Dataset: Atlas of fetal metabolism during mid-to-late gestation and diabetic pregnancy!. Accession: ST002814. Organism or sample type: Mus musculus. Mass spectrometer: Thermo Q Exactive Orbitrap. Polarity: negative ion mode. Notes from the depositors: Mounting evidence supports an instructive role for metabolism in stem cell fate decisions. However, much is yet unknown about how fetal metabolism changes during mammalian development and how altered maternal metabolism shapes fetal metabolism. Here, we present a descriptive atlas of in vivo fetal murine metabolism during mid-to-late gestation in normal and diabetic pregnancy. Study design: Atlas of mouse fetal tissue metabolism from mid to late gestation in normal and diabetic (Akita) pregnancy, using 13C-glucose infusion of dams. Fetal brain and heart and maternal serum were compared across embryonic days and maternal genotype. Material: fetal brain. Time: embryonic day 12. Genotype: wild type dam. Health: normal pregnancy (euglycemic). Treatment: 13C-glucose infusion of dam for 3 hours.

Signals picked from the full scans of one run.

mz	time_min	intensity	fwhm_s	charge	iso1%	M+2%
105.934	8.97	2.3e4	83	-	-	-
395.998	9.02	2.0e5	19	-	-	-
264.071	9.02	1.5e5	19	-	-	-
238.893	9.02	1.5e5	19	-	-	-
531.916	9.02	1.4e5	16	-	-	-
220.882	9.02	1.3e5	19	-	-	-
280.012	9.02	1.1e5	29	-	-	-
489.990	9.02	7.0e4	19	-	-	-
135.034	9.02	6.3e4	51	-	-	-
336.869	9.02	6.2e4	16	-	-	-
629.892	9.02	6.0e4	13	-	-	-
318.859	9.02	5.8e4	13	-	-	-
314.878	9.02	5.5e4	20	-	-	-
265.074	9.02	5.4e4	13	-	-	-
414.009	9.02	5.2e4	13	-	-	-
270.027	9.02	5.1e4	58	-	-	-
651.875	9.02	4.6e4	16	-	-	-
232.978	9.02	4.0e4	29	-	-	-
266.078	9.02	3.9e4	16	-	-	-
139.005	9.02	3.8e4	29	-	-	-
167.000	9.02	3.0e4	13	-	-	-
355.008	9.02	2.6e4	23	-	-	-
336.069	9.02	2.1e4	13	-	-	-
132.971	9.08	2.3e5	26	-	-	-
132.990	9.08	1.6e5	16	-	-	-
196.949	9.08	1.6e5	20	-	-	-
161.044	9.08	1.5e5	23	-	-	-
133.032	9.08	1.4e5	13	-	-	-
320.065	9.08	1.3e5	16	-	-	-
96.958	9.08	1.2e5	26	-	-	-
135.001	9.08	1.1e5	23	-	-	-
222.060	9.08	1.1e5	26	-	-	-
236.901	9.08	1.1e5	26	-	-	-
98.972	9.08	1.1e5	33	-	-	-
134.010	9.08	1.0e5	10	-	-	-
352.888	9.08	9.9e4	20	-	-	-
414.843	9.08	9.8e4	16	-	-	-
285.017	9.08	9.6e4	20	-	-	-
265.041	9.08	9.6e4	29	-	-	-
294.926	9.08	9.5e4	20	-	-	-
543.027	9.08	9.4e4	16	-	-	-
96.964	9.08	9.1e4	16	-	-	-
510.857	9.08	9.0e4	20	-	-	-
396.989	9.08	8.8e4	20	-	-	-
610.796	9.08	8.6e4	16	-	-	-
182.995	9.08	8.5e4	23	-	-	-
133.021	9.08	8.2e4	20	-	-	-
96.970	9.08	7.9e4	29	-	-	-
360.007	9.08	7.7e4	20	-	-	-
237.979	9.08	7.3e4	13	-	-	-
432.854	9.08	6.6e4	20	-	-	-
560.137	9.08	6.6e4	20	-	-	-
158.923	9.08	6.4e4	23	-	-	-
488.874	9.08	5.9e4	16	-	-	-
96.942	9.08	5.3e4	36	-	-	-
133.974	9.08	5.0e4	16	-	-	-
641.003	9.08	5.0e4	13	-	-	-
351.036	9.08	4.3e4	16	-	-	-
96.972	9.08	4.1e4	26	-	-	-
367.103	9.08	3.7e4	16	-	-	-
255.911	9.08	3.6e4	23	-	-	-
272.922	9.08	3.4e4	26	-	-	-
394.844	9.08	3.3e4	16	-	-	-
295.022	9.08	3.2e4	26	-	-	-
152.925	9.08	3.0e4	71	-	-	-
397.077	9.08	2.7e4	13	-	-	-
180.950	9.08	2.7e4	36	-	-	-
308.967	9.08	2.5e4	20	-	-	-
601.984	9.08	2.4e4	16	-	-	-
88.002	9.08	2.1e4	242	-	-	-
232.901	9.08	1.8e4	23	-	-	-
512.819	9.13	2.0e5	20	-	-	-
274.024	9.13	1.6e5	13	1	31	-
118.012	9.13	1.4e5	20	-	-	-
299.013	9.13	1.4e5	26	-	-	-
316.952	9.13	1.0e5	16	-	-	-
454.974	9.13	8.1e4	23	-	-	-
386.967	9.13	7.6e4	13	-	-	-
72.991	9.13	7.0e4	23	-	-	-
179.046	9.13	6.2e4	13	-	-	-
738.979	9.13	6.0e4	16	-	-	-
179.082	9.13	6.0e4	20	-	-	-
72.015	9.13	5.7e4	23	-	-	-
194.976	9.13	5.7e4	23	-	-	-
276.030	9.13	5.5e4	13	-	-	-
198.916	9.13	5.4e4	33	-	-	-
434.861	9.13	4.7e4	23	-	-	-
534.801	9.13	4.4e4	23	-	-	-
201.036	9.13	4.2e4	26	-	-	-
504.008	9.13	4.0e4	23	-	-	-
454.836	9.13	4.0e4	19	-	-	-
183.029	9.13	3.7e4	20	-	-	-
267.034	9.13	3.4e4	16	-	-	-
330.877	9.13	3.2e4	20	-	-	-
608.832	9.13	3.1e4	13	-	-	-
261.148	9.13	2.7e4	249	-	-	-
136.948	9.13	2.6e4	39	-	-	-
662.985	9.13	2.5e4	13	-	-	-
269.211	9.13	1.7e4	35	-	-	-
216.927	9.19	2.4e5	32	-	-	-
134.032	9.19	1.7e5	26	-	-	-
387.008	9.19	1.5e5	16	-	-	-
262.031	9.19	1.4e5	26	-	-	-
269.976	9.19	1.2e5	13	-	-	-
133.004	9.19	1.2e5	20	-	-	-
133.000	9.19	1.1e5	19	-	-	-
364.942	9.19	1.1e5	13	-	-	-
133.023	9.19	1.1e5	20	-	-	-
395.061	9.19	8.6e4	23	-	-	-
200.984	9.19	8.0e4	19	-	-	-
308.990	9.19	6.9e4	16	-	-	-
252.971	9.19	6.5e4	19	-	-	-
96.993	9.19	5.8e4	26	-	-	-
293.045	9.19	5.5e4	13	-	-	-
532.838	9.19	4.7e4	19	-	-	-
350.948	9.19	3.5e4	13	-	-	-
154.994	9.19	3.2e4	16	-	-	-
356.859	9.19	3.0e4	26	-	-	-
198.003	9.19	2.8e4	16	-	-	-
630.813	9.19	2.5e4	13	-	-	-
236.986	9.19	2.4e4	29	-	-	-
303.010	9.24	1.8e5	16	-	-	-
480.979	9.24	1.7e5	23	1	26	-
290.035	9.24	1.3e5	20	-	-	-
338.987	9.24	1.2e5	13	-	-	-
308.056	9.24	9.8e4	36	-	-	-
291.038	9.24	9.6e4	20	-	-	-
348.023	9.24	9.1e4	19	-	-	-
292.041	9.24	7.7e4	20	-	-	-
304.014	9.24	7.6e4	13	-	-	-
484.014	9.24	7.1e4	16	-	-	-
305.017	9.24	6.1e4	16	-	-	-
306.021	9.24	6.1e4	16	-	-	-
133.024	9.24	5.7e4	16	-	-	-
402.966	9.24	4.9e4	23	-	-	-
336.885	9.24	4.5e4	26	-	-	-
250.971	9.24	3.5e4	26	-	-	-
417.018	9.24	3.5e4	13	-	-	-
272.946	9.24	3.5e4	23	-	-	-
406.030	9.24	3.5e4	48	-	-	-
425.036	9.24	3.0e4	13	-	-	-
246.966	9.24	2.3e4	16	-	-	-
146.008	9.30	2.1e5	16	-	-	-
380.020	9.30	1.8e5	13	-	-	-
242.032	9.30	1.7e5	29	-	-	-
319.042	9.30	1.1e5	32	1	23	-
535.034	9.30	1.0e5	16	-	-	-
118.950	9.30	8.5e4	39	-	-	-
190.950	9.30	6.5e4	19	-	-	-
502.948	9.30	5.5e4	20	-	-	-
328.935	9.30	4.6e4	19	-	-	-
243.985	9.30	4.2e4	13	-	-	-
206.981	9.30	3.8e4	32	-	-	-
304.980	9.30	3.6e4	16	-	-	-
226.001	9.30	2.8e4	42	-	-	-
133.975	9.30	2.6e4	16	-	-	-
102.062	9.30	2.3e4	543	-	-	-
246.960	9.30	2.0e4	536	-	-	-
166.064	9.30	1.8e4	546	-	-	-
289.114	9.35	2.1e5	16	1	26	-
422.024	9.35	1.4e5	13	-	-	-
368.998	9.35	1.1e5	19	-	-	-
182.011	9.35	9.9e4	23	-	-	-
182.955	9.35	8.2e4	83	-	-	-
346.946	9.35	7.2e4	16	-	-	-
135.046	9.35	7.1e4	38	-	-	-
326.972	9.35	6.1e4	13	-	-	-
120.512	9.35	4.7e4	16	-	-	-
522.037	9.35	4.6e4	26	-	-	-
136.960	9.35	4.3e4	42	-	-	-
390.952	9.35	3.3e4	42	-	-	-
258.976	9.35	3.2e4	19	-	-	-
314.079	9.35	3.0e4	16	-	-	-
314.036	9.35	3.0e4	39	-	-	-
196.010	9.35	2.9e4	22	-	-	-
278.050	9.35	2.3e4	22	-	-	-
364.956	9.35	2.1e4	19	-	-	-
254.247	9.35	1.4e4	16	-	-	-
184.000	9.41	1.4e5	19	-	-	-
361.006	9.41	1.2e5	16	-	-	-
196.021	9.41	7.6e4	26	-	-	-
285.029	9.41	7.6e4	16	-	-	-
587.026	9.41	6.9e4	13	-	-	-
181.013	9.41	6.5e4	26	-	-	-
228.995	9.41	5.9e4	13	-	-	-
182.973	9.41	3.3e4	627	-	-	-
576.080	9.41	2.0e4	16	-	-	-
425.078	9.46	9.2e4	19	-	-	-
183.003	9.46	8.8e4	26	-	-	-
283.022	9.46	8.5e4	16	-	-	-
491.043	9.46	8.4e4	13	-	-	-
371.944	9.46	8.3e4	22	-	-	-
283.524	9.46	7.8e4	19	2	38	-
195.983	9.46	7.6e4	19	-	-	-
219.976	9.46	7.2e4	19	-	-	-
294.045	9.46	5.8e4	25	-	-	-
106.979	9.46	4.1e4	26	-	-	-
701.939	9.46	3.9e4	12	-	-	-
391.024	9.46	3.9e4	26	-	-	-
374.001	9.46	3.7e4	19	-	-	-
217.972	9.46	3.2e4	13	-	-	-
124.021	9.46	2.5e4	19	-	-	-
156.065	9.46	1.9e4	561	-	-	-
176.018	9.51	1.6e5	19	-	-	-
79.955	9.51	1.1e5	19	-	-	-
139.013	9.51	1.0e5	26	-	-	-
536.066	9.51	7.9e4	19	-	-	-
104.034	9.51	7.1e4	19	-	-	-
196.989	9.51	6.4e4	22	-	-	-
723.907	9.51	5.9e4	32	-	-	-
97.491	9.51	4.9e4	16	-	-	-
135.070	9.51	4.7e4	38	-	-	-
546.499	9.51	4.2e4	16	-	-	-
353.934	9.51	3.6e4	19	-	-	-
149.985	9.51	3.6e4	19	-	-	-
369.955	9.51	2.9e4	29	-	-	-
310.986	9.51	2.8e4	38	-	-	-
388.017	9.51	2.3e4	12	-	-	-
125.005	9.51	2.1e4	12	-	-	-
625.931	9.56	2.3e5	29	1	31	15
543.931	9.56	1.8e5	22	1	15	-
276.979	9.56	1.7e5	19	2	32	-
545.965	9.56	1.6e5	19	1	23	-
530.964	9.56	1.5e5	22	1	35	-
284.977	9.56	1.5e5	22	2	29	-
570.960	9.56	1.4e5	25	1	31	-
241.010	9.56	1.3e5	22	-	-	-
158.923	9.56	1.0e5	22	-	-	-
532.972	9.56	1.0e5	19	1	25	-
135.011	9.56	8.7e4	35	-	-	-
264.979	9.56	7.5e4	19	-	-	-
524.958	9.56	6.9e4	22	-	-	-
429.029	9.56	5.9e4	19	1	36	-
265.983	9.56	5.5e4	22	-	-	-
134.959	9.56	4.8e4	35	-	-	-
126.497	9.56	4.8e4	19	-	-	-
312.462	9.56	4.7e4	16	-	-	-
252.991	9.56	4.5e4	22	-	-	-
465.473	9.56	3.9e4	16	-	-	-
178.901	9.56	3.8e4	71	-	-	-
323.027	9.56	3.6e4	19	-	-	-
431.036	9.56	3.4e4	19	-	-	-
830.442	9.56	3.4e4	16	-	-	-
158.918	9.56	2.7e4	16	-	-	-
182.976	9.56	2.3e4	168	-	-	-
132.028	9.61	2.3e5	22	-	-	-
134.045	9.61	2.1e5	26	-	-	-
90.970	9.61	2.0e5	35	-	-	-
176.038	9.61	1.8e5	16	-	-	-
565.958	9.61	1.3e5	22	2	38	-
528.456	9.61	1.1e5	22	1	30	-
456.019	9.61	9.3e4	16	-	-	-
177.041	9.61	8.7e4	19	-	-	-
506.102	9.61	7.2e4	22	-	-	-
500.969	9.61	7.2e4	22	-	-	-
576.946	9.61	6.8e4	29	2	56	-
770.467	9.61	6.0e4	19	2	78	-
392.901	9.61	5.5e4	19	-	-	-
781.453	9.61	5.1e4	16	2	94	-
407.007	9.61	4.1e4	22	-	-	-
264.974	9.61	3.2e4	19	-	-	-
271.463	9.61	2.7e4	16	-	-	-
561.942	9.61	2.4e4	19	-	-	-
139.005	9.61	2.2e4	36	-	-	-
573.946	9.61	2.2e4	19	-	-	-
717.072	9.61	2.0e4	29	-	-	-
830.943	9.61	1.7e4	16	-	-	-
262.031	9.67	2.2e5	16	1	31	-
254.990	9.67	1.8e5	19	-	-	-
265.041	9.67	1.6e5	19	-	-	-
194.904	9.67	1.4e5	13	-	-	-
135.044	9.67	7.7e4	35	-	-	-
135.010	9.67	7.5e4	48	-	-	-
282.027	9.67	7.0e4	26	-	-	-
308.976	9.67	6.7e4	19	-	-	-
318.999	9.67	6.5e4	16	-	-	-
408.009	9.67	6.1e4	19	-	-	-
467.041	9.67	5.9e4	16	-	-	-
135.024	9.67	5.7e4	16	-	-	-
766.013	9.67	5.6e4	16	-	-	-
583.962	9.67	4.9e4	26	-	-	-
535.945	9.67	4.9e4	22	2	55	-
182.945	9.67	3.9e4	75	-	-	-
748.051	9.67	2.6e4	22	-	-	-
356.997	9.72	1.5e5	19	1	22	-
742.064	9.72	1.0e5	19	1	25	-
549.934	9.72	1.0e5	32	1	32	-
313.033	9.72	9.4e4	38	-	-	-
373.098	9.72	5.9e4	16	-	-	-
198.986	9.72	4.5e4	16	-	-	-
295.022	9.72	3.9e4	22	-	-	-
538.947	9.72	3.3e4	19	2	59	-
381.983	9.72	3.2e4	13	-	-	-
641.909	9.72	2.9e4	29	-	-	-
309.505	9.72	2.7e4	19	-	-	-
750.113	9.72	2.6e4	22	-	-	-
159.064	9.72	2.3e4	533	-	-	-
565.913	9.72	2.2e4	16	-	-	-
480.968	9.72	2.2e4	13	-	-	-
584.935	9.72	2.1e4	19	-	-	-
278.247	9.72	1.6e4	42	-	-	-
407.051	9.78	6.2e4	19	-	-	-
184.966	9.78	4.5e4	35	-	-	-
349.052	9.78	3.8e4	25	-	-	-
587.935	9.78	3.4e4	26	-	-	-
275.087	9.78	2.5e4	13	-	-	-
182.929	9.78	2.3e4	22	-	-	-
155.008	9.78	2.1e4	16	-	-	-
94.969	9.78	1.6e4	195	-	-	-
274.139	9.83	8.9e4	19	-	-	-
393.005	9.83	7.2e4	19	-	-	-
563.110	9.83	5.8e4	16	-	-	-
647.913	9.83	5.3e4	38	-	-	-
302.145	9.83	4.2e4	16	-	-	-
339.034	9.83	3.5e4	35	-	-	-
254.033	9.83	3.3e4	16	-	-	-
388.964	9.83	2.9e4	35	-	-	-
136.013	9.83	2.5e4	16	-	-	-
235.044	9.83	2.4e4	19	-	-	-
263.040	9.83	2.3e4	19	-	-	-
225.014	9.83	2.1e4	29	-	-	-
745.890	9.83	1.7e4	16	-	-	-
461.024	9.88	1.2e5	16	-	-	-
130.031	9.88	1.1e5	19	-	-	-
511.102	9.88	1.1e5	13	-	-	-
116.927	9.88	9.8e4	16	-	-	-
443.014	9.88	6.3e4	16	-	-	-
289.993	9.88	6.1e4	19	-	-	-
423.040	9.88	4.7e4	16	-	-	-
154.973	9.88	4.0e4	13	-	-	-
149.007	9.88	3.3e4	29	-	-	-
282.961	9.88	3.2e4	16	-	-	-
252.923	9.88	2.5e4	19	-	-	-
157.060	9.88	2.0e4	571	-	-	-
198.916	9.88	2.0e4	13	-	-	-
607.171	9.94	1.2e5	16	1	34	-
325.063	9.94	1.1e5	16	-	-	-
187.994	9.94	9.0e4	26	-	-	-
492.083	9.94	6.0e4	13	-	-	-
459.063	9.94	4.9e4	13	-	-	-
262.961	9.94	4.2e4	22	-	-	-
326.979	9.94	3.6e4	16	-	-	-
158.942	9.94	3.5e4	19	-	-	-
495.108	9.94	3.1e4	13	-	-	-
288.082	9.94	2.9e4	16	-	-	-
314.904	9.94	1.7e4	16	-	-	-
140.976	9.94	1.6e4	16	-	-	-
330.021	9.99	2.3e5	20	-	-	-
338.064	9.99	2.0e5	16	-	-	-
168.979	9.99	8.4e4	20	-	-	-
505.074	9.99	7.3e4	16	-	-	-
516.084	9.99	6.7e4	13	-	-	-
182.008	9.99	4.8e4	23	-	-	-
184.966	9.99	4.7e4	59	-	-	-
195.006	9.99	4.4e4	16	-	-	-
226.940	9.99	2.0e4	13	-	-	-
298.002	9.99	1.7e4	42	-	-	-
137.026	9.99	1.2e4	257	-	-	-
94.991	10.05	5.1e4	52	-	-	-
580.539	10.05	3.9e4	13	-	-	-
618.535	10.05	3.7e4	20	-	-	-
629.527	10.05	2.4e4	20	-	-	-
312.006	10.05	2.3e4	33	-	-	-
114.956	10.05	1.8e4	507	-	-	-
213.184	10.05	1.6e4	209	-	-	-
174.039	10.05	1.4e4	16	-	-	-
322.043	10.05	1.3e4	20	-	-	-
179.018	10.05	1.3e4	16	-	-	-
249.998	10.05	1.1e4	13	-	-	-
200.985	10.10	2.4e5	23	1	7	-
236.022	10.10	2.2e5	16	-	-	-
289.066	10.10	2.1e5	13	-	-	-
731.098	10.10	1.2e5	27	1	23	-
569.548	10.10	9.6e4	23	2	63	-
313.002	10.10	9.3e4	39	-	-	-
655.106	10.10	7.4e4	23	-	-	-
380.013	10.10	6.7e4	26	-	-	-
118.997	10.10	6.5e4	36	-	-	-
822.228	10.10	4.8e4	20	1	31	-
271.056	10.10	4.2e4	13	-	-	-
203.972	10.10	3.4e4	20	-	-	-
875.624	10.10	3.2e4	13	-	-	-
184.932	10.10	3.1e4	65	-	-	-
753.080	10.10	2.8e4	23	-	-	-
334.025	10.10	2.7e4	16	-	-	-
829.070	10.10	2.0e4	23	-	-	-
807.093	10.10	1.8e4	20	-	-	-
248.022	10.10	1.6e4	27	-	-	-
246.024	10.10	1.5e4	42	-	-	-
577.537	10.10	1.5e4	13	-	-	-
381.201	10.10	1.3e4	39	-	-	-
142.994	10.10	1.2e4	23	-	-	-
306.065	10.16	2.4e5	20	2	25	-
667.061	10.16	1.9e5	20	1	58	51
320.060	10.16	1.8e5	20	1	32	25
917.215	10.16	8.3e4	13	2	93	-
649.094	10.16	6.8e4	20	1	31	36
333.027	10.16	5.4e4	20	2	43	-
928.207	10.16	5.1e4	13	2	77	-
966.203	10.16	4.6e4	13	2	97	-
